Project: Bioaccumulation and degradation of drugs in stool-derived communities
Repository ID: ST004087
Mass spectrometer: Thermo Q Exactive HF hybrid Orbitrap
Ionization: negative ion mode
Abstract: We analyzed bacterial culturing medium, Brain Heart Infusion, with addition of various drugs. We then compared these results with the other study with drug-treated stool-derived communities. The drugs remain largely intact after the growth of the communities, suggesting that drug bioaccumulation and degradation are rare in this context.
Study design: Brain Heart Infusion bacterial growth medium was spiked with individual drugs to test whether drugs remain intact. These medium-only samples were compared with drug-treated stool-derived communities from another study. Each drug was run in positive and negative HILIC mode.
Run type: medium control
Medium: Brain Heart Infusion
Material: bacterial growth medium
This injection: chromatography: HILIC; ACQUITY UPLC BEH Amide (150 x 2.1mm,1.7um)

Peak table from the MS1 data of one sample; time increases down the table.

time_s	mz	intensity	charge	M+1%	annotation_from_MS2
153	180.973	4.3e6	1	3
155	149.045	6.4e6	-	-
155	124.007	5.4e6	1	2
155	227.077	4.2e6	1	9	C7H15O8-
155	128.035	2.9e6	1	6
155	181.071	1.9e7	1	7
155	167.020	1.1e7	1	6	C5H4N4O3 [M-H]-
155	144.923	2.3e6	-	-
155	119.034	2.3e6	1	4	C4H7O4-
155	89.024	1.6e6	1	4
156	149.045	7.8e6	1	5
156	135.028	1.8e6	-	-
157	299.098	1.6e6	1	11
157	203.017	1.6e6	1	6
158	217.952	1.9e6	-	-
158	135.029	4.6e7	1	4
158	335.979	3.2e6	1	14
158	270.062	1.9e6	-	-
159	380.006	2.0e6	1	18
160	315.094	1.2e7	1	10
160	293.049	7.3e6	1	11
160	287.052	1.9e6	1	13
160	247.044	1.7e6	1	8
161	179.056	1.6e8	1	7
161	359.120	4.6e7	1	14
161	381.102	3.3e6	1	12	C12H22NaO12-
161	424.032	3.2e6	1	22
161	278.981	2.7e6	1	14
161	367.105	2.3e6	1	13
161	161.045	1.5e6	1	7
162	345.104	1.6e6	1	14
162	371.120	2.5e7	1	13	C13H23O12-
162	116.046	2.2e6	1	4
162	191.056	4.8e7	1	8
162	327.093	1.9e6	1	16
163	383.120	1.2e7	1	15	C14H23O12-
163	170.990	2.2e6	-	-	C4H2F3O4-
163	138.970	4.7e6	-	-
163	118.050	3.7e6	1	5	C4H9NO3 [M-H]-
164	436.032	1.5e6	1	28
164	112.985	1.1e7	-	-
164	305.049	3.9e6	1	12	C9H12F3O8-
164	135.029	8.6e6	-	-	C4H7O5-
164	267.110	5.0e6	1	12	N-Acetyl-L-carnosine, C11H16N4O4 [M-H]-
164	155.046	4.3e6	1	6	C6H7N2O3-
165	231.932	1.5e7	-	-
165	165.040	1.4e7	-	-	C5H9O6-
165	187.941	2.7e6	-	-
165	533.173	5.3e6	1	21
165	521.173	4.0e6	1	19
166	387.115	1.4e7	1	15
166	455.102	4.6e6	1	17
166	341.109	3.1e6	1	12
166	377.086	3.0e6	1	14
166	404.105	2.5e6	1	13
166	507.157	2.5e6	1	21
167	145.061	2.0e7	1	6
168	112.985	1.1e7	-	-
168	104.034	5.4e6	1	4	C3H7NO3 [M-H]-
168	135.029	3.9e6	-	-	C4H7O5-
168	116.928	2.1e6	-	-
169	107.053	6.6e6	1	3
169	254.982	2.3e7	1	7	C6H7O9S-
170	149.064	7.2e6	1	5
170	131.045	2.7e6	1	4
170	174.052	1.6e6	1	5	C5H8N3O4-
170	227.115	2.5e6	1	10
171	195.051	3.3e7	1	7	C6H12O7 [M-H]-
171	201.135	2.5e6	1	8
171	308.099	1.9e6	1	11
172	225.061	2.0e6	1	8	C7H13O8-
172	168.981	2.0e6	1	4
173	112.985	1.1e7	-	-
174	193.035	5.0e6	1	6
175	236.023	1.6e6	1	7
176	292.924	3.6e6	-	-
176	135.029	2.8e6	-	-	C4H7O5-
176	196.894	1.8e6	-	-
176	96.969	1.6e7	-	-
176	194.946	9.9e6	-	-
176	154.061	5.2e6	-	-
176	176.935	3.3e6	-	-
177	168.077	8.9e6	1	7	C7H10N3O2-
177	252.039	3.7e6	1	6
177	351.057	2.6e6	1	12	C12H15O12-
178	154.062	2.4e7	1	7
178	112.985	1.2e7	-	-
178	239.115	4.0e6	1	10
178	180.148	1.7e6	1	8
178	192.023	1.5e6	-	-
179	112.985	1.1e7	-	-
179	191.019	2.0e7	-	-
183	98.955	3.8e6	-	-
184	259.840	4.6e6	-	-
184	91.003	4.6e6	-	-
185	96.959	2.2e8	1	0
185	194.927	1.6e8	1	0
185	314.865	3.3e6	1	17
185	195.927	2.6e6	-	-
185	176.916	2.1e6	-	-
